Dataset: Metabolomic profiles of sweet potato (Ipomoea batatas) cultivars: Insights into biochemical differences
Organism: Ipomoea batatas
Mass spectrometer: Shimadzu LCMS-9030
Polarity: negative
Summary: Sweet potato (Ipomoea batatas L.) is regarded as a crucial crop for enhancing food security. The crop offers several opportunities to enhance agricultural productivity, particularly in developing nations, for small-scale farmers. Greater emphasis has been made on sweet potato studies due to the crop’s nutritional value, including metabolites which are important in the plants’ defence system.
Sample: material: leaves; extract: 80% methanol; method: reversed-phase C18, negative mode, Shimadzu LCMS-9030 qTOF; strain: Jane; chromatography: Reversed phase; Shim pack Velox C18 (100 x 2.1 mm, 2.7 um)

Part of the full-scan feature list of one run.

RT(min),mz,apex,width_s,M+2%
7.86,449.6309,2.5e3,20,-
7.86,448.4871,2.4e3,12,-
7.86,896.6779,2.3e3,3,-
7.86,421.6717,2.2e3,1,-
7.86,421.8985,1.4e3,3,-
7.86,445.3622,1.2e3,4,-
7.86,445.6646,1.2e3,2,-
7.86,547.4060,1.1e3,4,-
7.86,448.6911,4.2e3,20,-
7.86,421.8288,1.7e3,3,-
7.86,446.9526,1.2e3,5,-
7.86,564.1592,1.2e3,3,-
7.86,451.0214,1.0e3,12,-
7.86,523.1652,3.2e3,10,-
7.86,448.5656,3.2e3,20,-
7.86,449.6613,2.9e3,12,-
7.86,450.0688,1.7e3,15,-
7.86,449.8044,1.5e3,11,-
7.86,450.5902,1.1e3,13,-
7.86,450.6436,1.1e3,12,-
7.87,448.7934,4.1e3,21,-
7.87,448.6457,3.8e3,13,-
7.87,422.3339,2.4e3,6,-
7.87,422.0601,1.4e3,3,-
7.87,547.1014,1.1e3,3,-
7.87,444.1037,1.1e3,2,-
7.87,569.3019,1.5e3,8,-
7.87,446.5774,1.2e3,2,-
7.88,421.8504,1.6e3,2,-
7.88,952.4221,1.4e3,8,-
7.88,447.6384,3.1e3,20,-
7.88,422.3854,2.0e3,1,-
7.88,421.7807,1.9e3,4,-
7.88,449.5437,1.8e3,11,-
7.88,421.5377,1.4e3,6,-
7.88,451.2562,1.2e3,15,-
7.88,445.5789,1.1e3,3,-
7.88,185.0220,3.6e3,17,-
7.88,449.5171,1.9e3,14,-
7.88,421.5919,1.5e3,2,-
7.88,184.9819,1.5e3,6,-
7.88,253.2173,1.2e3,8,-
7.88,450.5649,1.2e3,12,-
7.89,421.7578,2.6e3,2,-
7.89,449.7154,2.3e3,12,-
7.89,479.2985,1.7e3,14,-
7.89,445.4717,1.5e3,2,-
7.89,422.0140,1.5e3,1,-
7.89,959.4676,1.1e3,21,-
7.89,953.4274,1.1e3,7,-
7.90,583.2271,4.2e3,23,-
7.90,519.1674,1.5e3,9,-
7.90,421.4732,1.2e3,1,-
7.90,449.1430,1.7e3,1,-
7.90,422.6082,1.6e3,6,-
7.90,421.7292,1.4e3,4,-
7.90,446.8524,1.0e3,3,-
7.90,445.3241,1.1e3,4,-
7.91,449.1191,2.4e3,10,-
7.91,893.4888,2.6e3,21,-
7.91,445.0391,1.1e3,3,-
7.92,449.3675,2.3e3,1,-
7.92,421.8794,2.1e3,1,-
7.92,448.9390,1.8e3,10,-
7.92,445.0102,1.1e3,2,-
7.92,421.4675,2.0e3,2,-
7.92,449.3516,1.6e3,12,-
7.92,447.1201,1.3e3,1,-
7.92,547.4375,1.3e3,3,-
7.93,421.6986,2.4e3,2,-
7.93,421.9417,2.4e3,2,-
7.93,483.3891,1.6e3,2,-
7.93,422.1790,1.5e3,10,-
7.93,422.0503,1.4e3,1,-
7.93,421.5636,1.8e3,2,-
7.93,584.2308,1.1e3,10,-
7.94,421.6707,2.2e3,4,-
7.94,421.6112,1.5e3,3,-
7.95,421.9159,1.1e3,4,-
7.95,421.3988,2.0e3,6,-
7.95,421.6845,2.1e3,2,-
7.96,505.2104,2.6e3,28,-
7.96,601.1865,2.4e3,17,-
7.96,449.7421,1.4e3,2,-
7.96,519.2139,2.1e3,11,-
7.96,421.8502,1.6e3,4,-
7.97,421.8349,2.1e3,2,-
7.98,517.2460,1.4e3,26,-
7.98,447.1131,1.4e3,2,-
7.99,449.7468,2.0e3,2,-
7.99,421.7155,1.7e3,2,-
7.99,421.9291,1.3e3,2,-
7.99,447.6208,3.9e3,5,-
7.99,588.1792,2.5e3,22,-
7.99,421.8801,2.2e3,2,-
7.99,421.5457,1.3e3,1,-
8.00,422.0441,1.7e3,2,-
8.00,608.0943,1.3e3,5,-
8.00,448.1452,2.1e3,4,-
8.00,422.0731,1.6e3,2,-
8.00,651.2156,1.2e3,26,-
8.00,421.5033,1.1e3,2,-
8.00,515.3584,1.1e3,3,-
8.00,449.9690,1.1e3,3,-
8.01,341.1991,2.3e3,9,-
8.01,381.2325,1.3e3,5,-
8.01,572.1181,1.2e3,7,-
8.01,532.2298,1.1e3,12,-
8.01,448.1399,4.2e3,2,-
8.01,448.3650,4.0e3,5,-
8.01,421.7016,2.0e3,3,-
8.01,449.5663,1.8e3,4,-
8.01,449.9772,1.1e3,3,-
8.02,435.2525,3.7e3,11,-
8.02,421.7453,1.6e3,1,-
8.02,896.7012,1.1e3,3,-
8.02,447.4660,4.4e3,3,-
8.02,421.7902,2.1e3,3,-
8.02,421.6251,1.5e3,8,-
8.02,184.9812,1.2e3,3,-
8.02,134.8943,2.7e3,13,-
8.02,422.5111,1.8e3,10,-
8.02,872.5053,1.6e3,4,-
8.02,895.6795,1.5e3,3,-
8.02,883.5129,1.2e3,3,-
8.02,574.1164,1.0e3,6,-
8.03,448.4412,2.7e3,4,-
8.03,423.0478,1.2e3,5,-
8.03,449.3685,1.1e3,5,-
8.03,280.1713,4.2e3,3,-
8.03,421.6405,1.8e3,4,-
8.03,449.3522,1.7e3,2,-
8.03,423.0191,1.1e3,11,-
8.03,349.2059,1.1e3,9,-
8.03,422.7326,1.9e3,8,-
8.04,447.5924,4.2e3,3,-
8.04,447.1664,3.3e3,2,-
8.04,421.8395,3.2e3,3,-
8.04,445.3277,1.5e3,2,-
8.04,541.1386,1.3e3,7,-
8.04,738.5088,1.2e3,13,-
8.04,895.6570,1.2e3,4,-
8.04,445.1874,1.2e3,2,-
8.04,949.5677,1.1e3,13,-
8.04,422.6076,2.4e3,6,-
8.04,421.7451,1.7e3,1,-
8.04,542.1351,1.5e3,9,-
8.05,421.5659,2.6e3,4,-
8.05,423.0940,1.2e3,8,-
8.05,421.6714,2.7e3,7,-
8.05,448.6448,2.5e3,3,-
8.05,421.5019,1.9e3,2,-
8.05,449.6014,1.6e3,3,-
8.05,423.1210,1.2e3,8,-
8.05,422.9242,1.1e3,9,-
8.05,422.8967,1.1e3,2,-
8.05,421.5376,2.3e3,7,-
8.05,421.8817,2.2e3,5,-
8.05,422.5352,1.8e3,9,-
8.05,184.9830,1.1e3,4,-
8.06,540.1366,3.2e3,9,-
8.06,280.1665,2.6e3,3,-
8.06,422.6329,2.5e3,7,-
8.06,447.4356,2.1e3,1,-
8.06,422.4865,2.0e3,10,-
8.06,422.6798,1.9e3,8,-
8.06,422.7604,1.6e3,10,-
8.06,311.1692,1.5e3,8,-
8.06,421.8567,2.7e3,7,-
8.06,422.7048,1.9e3,7,-
8.06,422.4605,1.8e3,10,-
8.07,504.1595,2.1e3,9,-
8.07,422.0296,1.4e3,3,-
8.07,421.6097,1.4e3,4,-
8.07,865.4634,3.9e3,12,-
8.07,421.7508,2.8e3,5,-
8.07,421.1530,2.0e3,1,-
8.07,422.6586,1.9e3,9,-
8.07,447.4786,1.4e3,2,-
8.07,491.2321,1.2e3,8,-
8.07,422.8230,1.2e3,8,-
8.07,422.8493,1.2e3,8,-
8.07,422.9534,1.2e3,8,-
8.08,447.1921,3.2e3,2,-
8.08,422.5625,1.8e3,10,-
8.08,421.9819,1.2e3,6,-
8.08,421.5942,2.3e3,3,-
8.08,422.5884,1.9e3,9,-
8.08,136.8914,1.2e3,12,-
8.08,576.1787,1.1e3,15,-
8.09,490.2561,1.6e3,4,-
8.09,421.5794,1.3e3,3,-
8.09,422.3880,2.4e3,8,-
8.09,447.8866,2.2e3,2,-
8.09,421.6977,1.6e3,2,-
8.09,506.2144,1.1e3,19,-
8.10,447.1632,1.2e3,2,-
8.10,491.2545,1.1e3,4,-
8.10,489.2546,3.7e3,3,-
8.10,481.2228,3.4e3,5,-
